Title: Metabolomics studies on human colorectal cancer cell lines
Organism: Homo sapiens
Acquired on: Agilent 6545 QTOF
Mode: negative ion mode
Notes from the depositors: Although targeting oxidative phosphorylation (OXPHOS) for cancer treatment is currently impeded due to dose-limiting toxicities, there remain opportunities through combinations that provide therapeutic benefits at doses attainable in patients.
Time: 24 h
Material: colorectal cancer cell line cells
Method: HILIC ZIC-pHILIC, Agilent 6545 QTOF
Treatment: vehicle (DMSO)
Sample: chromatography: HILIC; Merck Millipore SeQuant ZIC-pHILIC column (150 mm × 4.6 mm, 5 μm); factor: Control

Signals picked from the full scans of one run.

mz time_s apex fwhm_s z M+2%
260.917 1191 2.0e3 34 - -
418.075 1191 1.9e3 24 - -
238.978 1193 2.3e3 11 - -
220.904 1194 3.2e3 8 - -
469.943 1194 2.4e3 57 - -
247.446 1194 1.8e3 6 - -
260.879 1195 4.3e3 45 - -
78.977 1195 2.4e3 14 - -
242.979 1195 2.2e3 29 - -
448.788 1196 2.2e3 22 - -
100.986 1196 2.5e3 26 - -
100.999 1196 1.9e3 34 - -
382.817 1198 2.3e3 36 - -
156.960 1198 2.4e3 7 - -
144.975 1199 2.7e3 22 - -
482.985 1201 2.8e3 11 - -
352.097 1201 2.7e3 16 - -
464.761 1201 2.4e3 28 - -
417.070 1201 3.4e3 7 - -
165.000 1201 1.8e3 20 - -
482.959 1204 4.9e3 22 1 -
560.899 1205 3.7e3 41 - -
120.053 1207 4.0e3 3 - -
111.001 1209 2.0e3 16 - -
257.929 1211 2.4e3 3 - -
588.072 1211 1.8e3 16 - -
154.077 1211 5.3e3 172 - -
258.937 1212 3.8e3 6 - -
342.846 1212 2.3e3 39 - -
342.825 1213 4.5e3 48 - -
330.977 1213 3.4e3 7 - -
562.899 1213 1.9e3 18 - -
331.001 1213 1.9e3 48 - -
276.853 1215 6.0e3 102 - -
398.791 1215 2.7e3 47 - -
276.874 1216 2.8e3 67 - -
156.944 1217 2.4e3 23 - -
138.942 1217 8.3e3 139 - -
417.072 1221 2.9e3 39 - -
247.442 1222 1.9e3 5 - -
236.909 1224 2.0e3 6 - -
337.925 1225 2.3e3 14 - -
210.913 1225 2.0e3 43 - -
162.949 1226 2.2e3 66 - -
78.978 1226 3.1e3 21 - -
480.736 1227 3.1e3 93 - -
257.926 1227 2.2e3 6 - -
603.984 1227 1.9e3 5 - -
72.970 1230 6.6e3 86 - -
163.988 1230 2.1e3 85 - -
414.765 1231 4.0e3 81 - -
247.449 1232 2.2e3 6 - -
72.981 1232 3.9e3 77 - -
496.710 1233 3.8e3 61 - -
360.796 1233 2.5e3 20 - -
222.885 1233 2.1e3 90 - -
98.950 1233 1.9e3 7 - -
138.956 1234 4.3e3 140 - -
220.905 1234 4.9e3 119 - -
173.009 1234 2.7e3 5 - -
596.666 1234 1.8e3 39 - -
414.789 1236 2.0e3 24 - -
458.754 1236 1.8e3 83 - -
430.738 1237 2.5e3 54 - -
116.973 1238 6.0e3 90 - -
173.007 1238 2.7e3 28 - -
257.924 1239 2.6e3 7 - -
238.878 1239 2.0e3 24 - -
85.030 1240 6.0e3 22 - -
85.041 1240 3.1e3 24 - -
236.909 1240 2.3e3 18 - -
336.817 1240 2.7e3 72 - -
376.770 1240 2.3e3 54 - -
255.232 1240 2.2e3 110 - -
474.728 1240 1.9e3 52 - -
374.772 1241 4.9e3 62 - -
129.019 1241 4.3e3 20 - -
352.098 1241 2.1e3 45 - -
292.827 1242 4.9e3 72 - -
337.925 1242 2.4e3 11 - -
257.928 1243 2.5e3 3 - -
144.991 1243 1.9e3 66 - -
498.707 1243 1.9e3 58 - -
129.034 1244 2.3e3 20 - -
192.023 1244 3.1e3 22 - -
360.797 1244 2.4e3 54 - -
192.040 1244 1.9e3 24 - -
237.143 1245 2.8e3 11 - -
111.022 1246 3.7e3 22 - -
512.683 1246 2.2e3 54 - -
292.846 1247 2.8e3 78 - -
358.820 1247 2.8e3 55 - -
394.997 1247 2.2e3 17 - -
358.798 1248 5.6e3 95 - -
156.914 1248 2.0e3 52 - -
111.009 1250 7.0e3 23 - -
238.859 1250 3.2e3 43 - -
87.009 1250 2.9e3 20 - -
807.988 1251 2.6e3 237 - -
236.879 1251 6.5e3 78 - -
96.960 1253 8.3e3 26 - -
416.763 1253 1.9e3 74 3 -
374.795 1253 2.6e3 18 - -
560.900 1255 2.7e3 6 - -
603.985 1257 1.9e3 9 - -
134.916 1257 2.9e3 14 - -
156.943 1259 2.0e3 10 - -
236.909 1261 2.5e3 5 - -
165.000 1263 1.9e3 18 - -
560.899 1265 3.2e3 8 - -
294.825 1265 2.3e3 58 - -
337.925 1265 2.2e3 10 - -
166.057 1265 2.1e3 7 - -
358.821 1266 3.2e3 37 - -
156.943 1266 2.2e3 5 - -
414.788 1267 1.9e3 24 - -
78.978 1268 2.5e3 18 - -
118.958 1269 1.9e3 7 - -
276.874 1269 2.6e3 7 - -
204.932 1269 1.9e3 9 - -
160.965 1270 8.2e3 91 - -
417.095 1271 2.2e3 10 - -
236.909 1272 1.8e3 11 - -
374.795 1274 1.8e3 22 - -
398.791 1275 3.1e3 65 - -
90.022 1276 2.0e3 41 - -
1047.903 1276 2.6e3 161 - -
560.900 1279 2.8e3 6 - -
111.000 1279 2.0e3 7 - -
101.000 1280 1.9e3 15 - -
242.980 1280 2.0e3 64 - -
120.053 1282 4.2e3 5 - -
414.789 1282 1.9e3 10 - -
173.974 1283 2.5e3 32 - -
191.037 1284 2.4e3 10 - -
100.986 1286 2.7e3 20 - -
276.874 1286 3.2e3 26 - -
430.973 1286 1.9e3 61 - -
162.948 1286 1.8e3 11 - -
394.997 1288 2.0e3 14 - -
242.980 1288 2.1e3 39 - -
144.991 1289 2.5e3 53 - -
78.978 1292 3.0e3 20 - -
382.817 1294 2.1e3 47 - -
111.001 1295 1.9e3 6 - -
579.052 1295 1.9e3 6 - -
352.097 1296 2.9e3 29 - -
247.451 1296 1.9e3 4 - -
156.959 1298 2.0e3 6 - -
394.998 1299 1.9e3 8 - -
330.979 1299 3.9e3 228 - -
234.923 1301 2.5e3 20 - -
331.000 1301 2.1e3 24 - -
92.026 1301 1.8e3 175 - -
337.926 1302 2.2e3 14 - -
352.098 1303 2.9e3 7 - -
165.000 1304 2.4e3 17 - -
257.926 1307 2.2e3 55 - -
616.980 1307 2.0e3 20 - -
259.920 1307 1.9e3 43 - -
255.232 1308 2.4e3 26 - -
204.913 1311 4.5e3 84 - -
638.960 1311 1.9e3 21 - -
260.879 1313 3.6e3 65 - -
156.959 1313 3.3e3 19 - -
231.005 1313 2.3e3 66 - -
111.000 1313 1.8e3 7 - -
238.978 1315 2.2e3 6 - -
188.998 1316 3.1e3 205 - -
331.001 1316 2.1e3 12 - -
444.996 1317 2.3e3 14 - -
352.097 1318 3.9e3 11 - -
259.922 1319 1.9e3 7 - -
560.901 1320 2.7e3 14 - -
239.158 1321 1.9e3 39 - -
494.994 1323 1.9e3 24 - -
326.851 1324 2.6e3 58 - -
78.978 1324 2.5e3 28 - -
337.927 1324 2.3e3 11 - -
204.930 1324 2.3e3 57 - -
100.946 1324 2.1e3 43 - -
190.031 1326 2.9e3 24 - -
287.952 1326 1.9e3 16 - -
394.997 1326 2.1e3 18 - -
210.990 1326 1.9e3 16 - -
352.097 1328 4.6e3 8 - -
194.922 1328 3.3e3 4 - -
331.000 1328 2.1e3 19 - -
242.979 1328 2.1e3 28 - -
116.942 1328 1.9e3 5 - -
139.014 1328 1.9e3 29 - -
165.000 1329 1.8e3 10 - -
196.904 1330 2.2e3 18 - -
326.031 1330 1.9e3 16 - -
231.004 1330 2.0e3 16 - -
310.875 1330 1.9e3 22 - -
189.031 1331 2.2e3 20 - -
233.022 1332 1.8e3 17 - -
174.971 1332 5.4e3 6 - -
394.975 1332 4.4e3 106 - -
197.975 1332 2.4e3 77 - -
257.928 1332 2.2e3 7 - -
135.971 1333 2.6e3 28 - -
560.898 1335 2.5e3 3 - -
603.987 1336 2.1e3 10 - -
188.981 1337 6.3e3 195 - -
337.926 1338 2.7e3 24 - -
244.905 1338 2.9e3 50 - -
352.097 1339 5.0e3 6 - -
444.993 1339 2.1e3 8 - -
430.973 1339 1.9e3 41 - -
78.978 1340 2.9e3 19 - -
560.901 1341 2.1e3 3 - -
189.031 1341 2.0e3 10 - -
144.991 1342 1.8e3 47 - -
281.003 1343 2.5e3 96 - -
199.954 1343 2.3e3 101 - -
98.955 1343 1.9e3 54 - -
156.959 1343 4.1e3 5 - -
444.996 1344 2.2e3 10 - -
214.914 1345 3.1e3 34 - -
131.007 1345 1.9e3 67 - -
603.987 1345 2.2e3 3 - -
310.876 1346 2.8e3 64 - -
344.978 1347 3.3e3 165 - -
197.958 1347 4.3e3 268 - -
560.900 1348 2.2e3 7 - -
242.979 1349 2.3e3 83 - -
164.999 1349 2.3e3 16 - -
189.034 1350 2.1e3 3 - -
274.880 1350 2.1e3 22 - -
435.107 1350 2.0e3 6 - -
257.924 1351 2.8e3 7 - -
293.911 1351 1.9e3 25 - -
210.972 1351 4.1e3 149 - -
435.083 1351 3.4e3 43 - -
259.921 1351 2.3e3 16 - -
239.160 1351 2.3e3 11 - -
417.095 1352 5.8e3 9 - -
272.902 1352 2.2e3 24 - -
289.950 1353 2.0e3 34 - -
231.005 1353 2.0e3 32 - -
120.053 1353 5.1e3 49 - -
310.921 1353 3.2e3 3 - -
189.031 1354 2.2e3 11 - -
287.954 1354 2.2e3 5 - -
313.952 1355 3.7e3 26 - -
293.175 1355 2.5e3 132 - -
325.183 1355 2.0e3 28 - -
132.938 1355 1.9e3 159 - -
418.075 1356 3.1e3 72 1 -
394.997 1356 2.4e3 28 - -
139.002 1357 2.8e3 4 - -
233.942 1357 4.1e3 62 - -
336.920 1358 2.1e3 39 - -
78.978 1359 2.6e3 6 - -
139.014 1359 2.0e3 19 - -
138.986 1360 5.4e3 66 - -
326.031 1362 2.4e3 55 - -
331.000 1362 1.9e3 38 - -
100.946 1363 2.2e3 27 - -
417.095 1364 6.3e3 8 - -
352.097 1364 6.0e3 6 - -
310.922 1364 3.7e3 9 - -
188.939 1364 3.5e3 106 - -
435.106 1364 1.8e3 16 - -
174.971 1367 6.5e3 7 - -
189.031 1367 2.3e3 16 - -
288.969 1368 5.3e3 118 - -
128.022 1368 3.1e3 137 - -
257.925 1368 2.9e3 20 - -
311.168 1368 2.4e3 79 - -
191.036 1369 2.0e3 7 - -
165.018 1369 1.9e3 9 - -
313.951 1370 3.9e3 66 - -
239.157 1370 2.2e3 45 - -
494.993 1370 1.9e3 15 - -
311.901 1370 1.8e3 47 - -
313.930 1370 7.9e3 116 - -
120.053 1370 4.5e3 18 - -
139.001 1370 2.6e3 9 - -
197.975 1370 2.4e3 43 - -
89.000 1370 1.8e3 83 - -
352.098 1371 5.7e3 9 - -
287.953 1371 3.0e3 91 - -
380.975 1371 2.9e3 158 - -
137.988 1372 2.9e3 79 - -
418.099 1372 1.9e3 23 - -
257.943 1373 2.0e3 11 - -
115.934 1375 3.0e3 163 - -
406.901 1376 2.2e3 28 - -
238.978 1376 3.5e3 139 - -
281.002 1376 2.3e3 26 - -
416.088 1377 2.9e3 160 - -
391.907 1378 3.4e3 104 - -
560.899 1378 1.9e3 9 - -
270.939 1378 2.9e3 66 - -
352.097 1379 5.5e3 33 - -
391.929 1380 2.0e3 13 - -
259.920 1380 2.0e3 18 - -
138.999 1380 2.8e3 5 - -
350.864 1381 2.0e3 11 - -
287.974 1381 1.9e3 57 - -
234.924 1382 7.6e3 57 - -
366.926 1382 2.7e3 111 - -
130.993 1382 2.6e3 60 - -
394.997 1382 2.4e3 53 - -
302.928 1383 2.9e3 120 - -
164.999 1383 2.0e3 4 - -
204.932 1384 2.2e3 18 - -
311.902 1384 2.0e3 30 - -
156.948 1384 8.2e3 9 - -
133.015 1385 2.8e3 15 - -
281.002 1386 2.3e3 26 - -
257.924 1386 2.3e3 5 - -
96.990 1386 4.8e3 9 - -
121.030 1386 1.9e3 65 - -
234.940 1387 3.3e3 15 - -
139.014 1387 2.0e3 11 - -
336.917 1389 1.9e3 8 - -
417.095 1389 7.6e3 5 - -
155.962 1389 6.4e3 130 - -
310.921 1389 3.8e3 9 - -
165.018 1389 2.5e3 18 - -
312.900 1389 2.0e3 62 - -
166.053 1389 1.8e3 5 - -
122.983 1390 2.4e3 139 - -
156.959 1391 4.8e3 35 - -
139.001 1391 2.5e3 13 - -
223.170 1391 2.8e3 89 - -
156.946 1392 8.4e3 93 - -
233.942 1392 4.2e3 67 - -
228.931 1393 2.2e3 41 - -
310.902 1393 8.3e3 121 - -
115.921 1393 5.9e3 158 - -
231.005 1393 2.0e3 41 - -
294.898 1394 3.2e3 99 - -
370.868 1394 3.1e3 64 - -
258.940 1395 5.0e3 228 - -
280.982 1395 3.8e3 66 - -
199.956 1396 1.9e3 7 - -
120.052 1397 4.8e3 13 - -
88.988 1397 3.4e3 54 - -
245.918 1397 1.8e3 7 - -
214.914 1397 3.3e3 85 - -
228.931 1397 2.4e3 64 - -
188.035 1398 3.5e3 172 - -
137.936 1399 3.0e3 127 - -
336.920 1400 2.1e3 10 - -
293.911 1400 2.1e3 61 - -
144.045 1401 3.3e3 122 - -
138.940 1401 2.8e3 48 - -
435.107 1401 2.2e3 7 - -
314.929 1402 1.9e3 49 - -
292.911 1404 7.6e3 117 - -
259.925 1404 1.9e3 7 - -
234.923 1405 6.2e3 76 - -
95.993 1405 5.5e3 226 - -
293.890 1405 3.7e3 108 - -
188.051 1405 2.0e3 45 - -
156.946 1406 8.1e3 47 - -
469.943 1406 2.5e3 183 - -
199.956 1406 1.9e3 7 - -
370.889 1406 1.9e3 16 - -
233.020 1407 2.7e3 117 - -
178.911 1408 2.7e3 45 - -
311.901 1408 2.2e3 29 - -
252.014 1408 2.0e3 51 - -
96.990 1409 4.6e3 4 - -
435.083 1409 3.9e3 78 - -
196.921 1409 3.4e3 27 - -
120.053 1410 4.4e3 21 - -
281.003 1411 2.0e3 9 - -
326.035 1411 1.8e3 5 - -
132.923 1412 2.9e3 153 - -
189.033 1412 2.3e3 26 - -
122.968 1412 4.1e3 143 - -
234.942 1412 3.8e3 11 - -
418.076 1413 4.0e3 56 - -
135.986 1414 1.8e3 22 - -
78.977 1414 2.7e3 19 - -
807.989 1414 2.6e3 403 - -
100.946 1415 2.0e3 28 - -
267.160 1416 2.2e3 71 - -
210.990 1416 2.6e3 102 - -
435.106 1416 2.3e3 16 - -
418.099 1417 2.0e3 24 - -
336.919 1418 2.2e3 25 - -
352.097 1419 4.0e3 15 - -
310.922 1420 3.6e3 9 - -
174.971 1420 6.5e3 5 - -
245.917 1423 2.0e3 39 - -
252.015 1424 1.9e3 24 - -
120.053 1424 4.1e3 18 - -
189.031 1426 2.0e3 7 - -
289.950 1426 1.8e3 32 - -
352.859 1428 3.4e3 42 - -
189.036 1429 2.0e3 6 - -
380.903 1430 1.9e3 24 - -
178.910 1430 3.2e3 55 - -
